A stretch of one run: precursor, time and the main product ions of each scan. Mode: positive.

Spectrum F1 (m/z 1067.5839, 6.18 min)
<mz_values>302.1743 448.2214 449.2113 466.2347 467.2330 601.3735 602.3604 603.3612 748.4265 749.4022 766.4183 902.5468 903.5420 1067.5858</mz_values>
<intensity_values>11 6 4 6 4 4 20 6 6 5 5 6 3 100</intensity_values>

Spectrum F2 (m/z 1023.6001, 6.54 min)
<mz_values>137.1339 216.9226 258.1861 302.1717 448.2257 466.2374 557.3979 602.3435 704.4043 748.4067 766.4045 1023.5964</mz_values>
<intensity_values>6 6 5 5 5 4 5 5 4 4 6 100</intensity_values>

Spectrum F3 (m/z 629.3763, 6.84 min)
<mz_values>158.9636 227.2018 288.9184 629.3789</mz_values>
<intensity_values>6 9 5 100</intensity_values>

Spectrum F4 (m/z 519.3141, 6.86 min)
<mz_values>80.9504 89.0599 227.2006 228.2025 245.1487 275.1510 519.3135</mz_values>
<intensity_values>1 1 15 3 1 2 100</intensity_values>

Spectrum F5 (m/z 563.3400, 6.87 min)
<mz_values>227.2012 453.2705 453.7742 497.2938 497.8008 563.3400</mz_values>
<intensity_values>6 5 4 15 9 100</intensity_values>

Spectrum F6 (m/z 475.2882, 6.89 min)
<mz_values>85.1021 145.0176 227.2007 228.2069 473.3444 475.2870</mz_values>
<intensity_values>1 1 23 2 2 100</intensity_values>

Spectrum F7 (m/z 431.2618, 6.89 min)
<mz_values>80.0554 89.0611 90.9760 95.0835 133.0835 196.0835 218.0970 227.2007 228.2028 233.0761 428.2546 428.7558 429.3293 431.2622</mz_values>
<intensity_values>2 5 3 2 5 2 3 51 16 2 6 2 5 100</intensity_values>

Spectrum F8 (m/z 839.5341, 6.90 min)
<mz_values>227.1991 839.5334</mz_values>
<intensity_values>1 100</intensity_values>

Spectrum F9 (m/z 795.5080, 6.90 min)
<mz_values>795.5078</mz_values>
<intensity_values>100</intensity_values>

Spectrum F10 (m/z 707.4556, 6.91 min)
<mz_values>707.4555</mz_values>
<intensity_values>100</intensity_values>

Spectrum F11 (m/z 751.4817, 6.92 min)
<mz_values>751.4812</mz_values>
<intensity_values>100</intensity_values>

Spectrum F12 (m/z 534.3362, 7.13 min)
<mz_values>158.9640 534.3347</mz_values>
<intensity_values>4 100</intensity_values>

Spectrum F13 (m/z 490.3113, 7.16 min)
<mz_values>89.0622 90.9783 128.9541 158.9663 185.1141 220.9349 265.0772 490.3124</mz_values>
<intensity_values>4 7 6 6 5 4 6 100</intensity_values>

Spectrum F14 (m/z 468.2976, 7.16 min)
<mz_values>89.0631 145.1217 468.2997</mz_values>
<intensity_values>4 5 100</intensity_values>

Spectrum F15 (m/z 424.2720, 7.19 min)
<mz_values>324.3257 424.2744</mz_values>
<intensity_values>17 100</intensity_values>

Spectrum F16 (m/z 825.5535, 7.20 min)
<mz_values>90.9760 158.9622 216.9238 218.9204 226.9520 825.5552</mz_values>
<intensity_values>3 4 2 3 3 100</intensity_values>

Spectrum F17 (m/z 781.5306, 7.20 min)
<mz_values>128.9518 368.8806 372.8939 781.5284</mz_values>
<intensity_values>1 1 1 100</intensity_values>

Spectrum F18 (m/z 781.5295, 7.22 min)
<mz_values>200.9534 226.9507 520.8393 781.5275</mz_values>
<intensity_values>7 8 4 100</intensity_values>

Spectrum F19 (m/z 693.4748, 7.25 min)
<mz_values>90.9809 128.9549 216.9238 226.9516 238.9295 693.4769</mz_values>
<intensity_values>5 4 7 13 4 100</intensity_values>

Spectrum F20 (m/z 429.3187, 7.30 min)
<mz_values>90.9782 128.9528 158.9673 311.2568 311.2949 312.2973 429.3185</mz_values>
<intensity_values>2 1 1 1 10 2 100</intensity_values>

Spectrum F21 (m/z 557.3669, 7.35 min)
<mz_values>128.9533 226.9530 275.1440 555.3542 557.3671</mz_values>
<intensity_values>12 6 4 4 100</intensity_values>

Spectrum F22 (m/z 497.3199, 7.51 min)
<mz_values>90.9765 158.9642 497.3190</mz_values>
<intensity_values>4 8 100</intensity_values>

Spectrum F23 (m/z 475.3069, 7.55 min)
<mz_values>200.9518 475.3065</mz_values>
<intensity_values>4 100</intensity_values>

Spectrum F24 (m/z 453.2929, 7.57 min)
<mz_values>453.2929</mz_values>
<intensity_values>100</intensity_values>

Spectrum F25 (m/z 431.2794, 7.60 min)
<mz_values>90.9771 128.9541 158.9624 311.2999 431.2805</mz_values>
<intensity_values>32 10 25 17 100</intensity_values>

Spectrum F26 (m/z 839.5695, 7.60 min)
<mz_values>128.9553 158.9635 226.9536 362.9274 839.5717</mz_values>
<intensity_values>1 1 4 1 100</intensity_values>

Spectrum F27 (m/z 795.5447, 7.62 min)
<mz_values>200.9508 216.9269 226.9529 795.5441</mz_values>
<intensity_values>1 1 1 100</intensity_values>

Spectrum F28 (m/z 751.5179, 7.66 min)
<mz_values>80.9477 128.9515 158.9629 200.9523 216.9220 226.9515 410.8699 440.7825 751.5179</mz_values>
<intensity_values>1 1 1 2 2 2 2 1 100</intensity_values>

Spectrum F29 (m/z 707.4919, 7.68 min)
<mz_values>707.4922</mz_values>
<intensity_values>100</intensity_values>

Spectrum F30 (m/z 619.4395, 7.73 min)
<mz_values>331.9549 351.9639 353.9537 393.9706 413.9774 415.9733 455.9878 457.9837 475.9926 477.9906 540.0060 541.0107 558.0155 619.4395</mz_values>
<intensity_values>3 2 1 5 3 3 4 2 5 7 21 1 6 100</intensity_values>

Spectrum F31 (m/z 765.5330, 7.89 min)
<mz_values>158.9653 216.9223 226.9494 765.5322</mz_values>
<intensity_values>8 6 15 100</intensity_values>

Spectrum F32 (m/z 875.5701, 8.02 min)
<mz_values>158.9657 200.9516 226.9507 325.2106 410.8567 536.8187 875.5710</mz_values>
<intensity_values>4 5 7 3 2 2 100</intensity_values>

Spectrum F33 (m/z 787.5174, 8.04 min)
<mz_values>174.9509 200.9546 216.9190 226.9501 242.9383 378.9106 787.5191</mz_values>
<intensity_values>1 1 1 1 1 1 100</intensity_values>

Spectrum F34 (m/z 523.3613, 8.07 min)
<mz_values>283.2619 521.3118 523.3596</mz_values>
<intensity_values>6 7 100</intensity_values>

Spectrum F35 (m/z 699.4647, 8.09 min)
<mz_values>90.9781 128.9539 158.9636 200.9483 226.9549 699.4652</mz_values>
<intensity_values>2 1 2 1 3 100</intensity_values>

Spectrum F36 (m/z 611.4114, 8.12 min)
<mz_values>90.9775 158.9625 200.9523 331.1776 336.9268 404.9142 611.4121</mz_values>
<intensity_values>3 2 19 2 3 2 100</intensity_values>

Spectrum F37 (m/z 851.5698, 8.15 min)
<mz_values>140.0698 158.9646 200.9502 216.9221 218.9180 226.9516 242.9431 284.2722 310.9267 336.9324 851.5711</mz_values>
<intensity_values>1 1 1 1 1 2 1 1 1 1 100</intensity_values>

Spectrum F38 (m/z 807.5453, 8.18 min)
<mz_values>158.9639 200.9514 216.9244 226.9510 804.5427 805.0182 807.5453</mz_values>
<intensity_values>3 10 4 10 4 2 100</intensity_values>

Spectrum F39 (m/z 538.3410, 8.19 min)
<mz_values>200.9517 206.8952 282.2765 538.3400</mz_values>
<intensity_values>31 4 3 100</intensity_values>

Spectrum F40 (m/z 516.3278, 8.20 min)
<mz_values>128.9541 158.9628 309.2744 516.3286</mz_values>
<intensity_values>5 3 3 100</intensity_values>

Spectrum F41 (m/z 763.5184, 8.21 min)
<mz_values>90.9787 140.0681 158.9627 200.9495 216.9228 218.9247 226.9523 352.9070 420.8851 730.4979 760.4845 760.9861 763.5185</mz_values>
<intensity_values>6 8 12 8 15 5 22 9 7 4 8 12 100</intensity_values>

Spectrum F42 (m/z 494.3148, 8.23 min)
<mz_values>158.9667 226.9529 494.3148</mz_values>
<intensity_values>10 9 100</intensity_values>

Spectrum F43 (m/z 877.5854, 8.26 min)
<mz_values>310.2845 875.5425 877.5865</mz_values>
<intensity_values>1 1 100</intensity_values>

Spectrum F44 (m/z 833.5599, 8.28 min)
<mz_values>226.9516 301.2112 833.5596</mz_values>
<intensity_values>1 1 100</intensity_values>

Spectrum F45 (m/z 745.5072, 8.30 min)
<mz_values>200.9526 226.9544 745.5070</mz_values>
<intensity_values>2 1 100</intensity_values>

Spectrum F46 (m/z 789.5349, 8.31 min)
<mz_values>158.9656 200.9509 216.9293 226.9520 242.9406 310.9281 378.9268 401.2974 446.9083 787.9883 789.5332</mz_values>
<intensity_values>1 1 1 1 1 1 1 1 1 1 100</intensity_values>

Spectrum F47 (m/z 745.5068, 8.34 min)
<mz_values>200.9519 216.9230 226.9521 336.9268 404.9130 743.4615 745.5080</mz_values>
<intensity_values>14 3 6 3 2 2 100</intensity_values>

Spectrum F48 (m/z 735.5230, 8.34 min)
<mz_values>128.9533 158.9669 200.9532 216.9244 226.9523 309.2803 394.8846 735.5255</mz_values>
<intensity_values>2 3 14 5 5 3 3 100</intensity_values>

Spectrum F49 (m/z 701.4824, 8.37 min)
<mz_values>90.9775 128.9566 158.9627 200.9543 226.9526 362.9262 699.0802 699.4517 701.4800</mz_values>
<intensity_values>4 4 9 5 25 4 4 4 100</intensity_values>

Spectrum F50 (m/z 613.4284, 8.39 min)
<mz_values>200.9496 216.9262 226.9498 331.1816 611.4102 613.4292</mz_values>
<intensity_values>1 1 1 1 1 100</intensity_values>

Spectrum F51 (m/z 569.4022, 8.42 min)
<mz_values>90.9780 128.9550 158.9646 226.9501 569.4044</mz_values>
<intensity_values>7 7 18 30 100</intensity_values>

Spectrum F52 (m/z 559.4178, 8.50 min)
<mz_values>158.9646 216.9216 218.9192 226.9516 559.4191</mz_values>
<intensity_values>15 6 5 11 100</intensity_values>

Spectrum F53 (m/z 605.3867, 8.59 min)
<mz_values>140.0669 200.9519 311.2975 336.9214 605.3876</mz_values>
<intensity_values>7 45 7 6 100</intensity_values>

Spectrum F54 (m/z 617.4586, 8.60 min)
<mz_values>289.9471 331.9514 351.9577 393.9694 413.9770 415.9713 455.9876 457.9875 475.9938 477.9887 540.0064 558.0167 583.3759 617.4591</mz_values>
<intensity_values>6 7 5 11 9 7 14 6 12 20 58 19 9 100</intensity_values>

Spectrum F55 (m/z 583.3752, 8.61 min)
<mz_values>200.9557 216.9482 226.9513 252.8755 581.3635 583.3746</mz_values>
<intensity_values>4 3 3 4 3 100</intensity_values>

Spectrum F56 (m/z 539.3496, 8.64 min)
<mz_values>64.9787 140.0702 158.9624 200.9523 216.9191 283.2743 311.2912 537.6274 539.3464</mz_values>
<intensity_values>3 2 3 22 2 2 6 2 100</intensity_values>

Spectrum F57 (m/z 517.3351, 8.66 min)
<mz_values>64.9804 128.9545 311.2938 517.3336</mz_values>
<intensity_values>2 2 4 100</intensity_values>

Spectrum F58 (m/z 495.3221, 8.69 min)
<mz_values>90.9782 158.9644 184.8872 226.8798 226.9502 285.1797 493.3011 495.3199</mz_values>
<intensity_values>9 15 8 4 13 5 4 100</intensity_values>

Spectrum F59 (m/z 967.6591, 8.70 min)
<mz_values>90.9781 158.9618 200.9541 226.9519 352.9056 420.8970 430.9148 488.8873 494.8369 624.8661 692.8549 967.6534</mz_values>
<intensity_values>5 14 6 18 7 7 7 4 5 7 4 100</intensity_values>

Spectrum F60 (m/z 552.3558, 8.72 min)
<mz_values>90.9780 158.9635 184.8883 226.9508 280.8935 550.6295 552.3544</mz_values>
<intensity_values>5 4 4 4 3 21 100</intensity_values>

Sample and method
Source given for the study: Marine Sediment
MS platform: impact
Sample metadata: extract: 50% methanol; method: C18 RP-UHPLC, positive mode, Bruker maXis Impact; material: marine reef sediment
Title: SEED Sediment Samples Dec 2018
Accession: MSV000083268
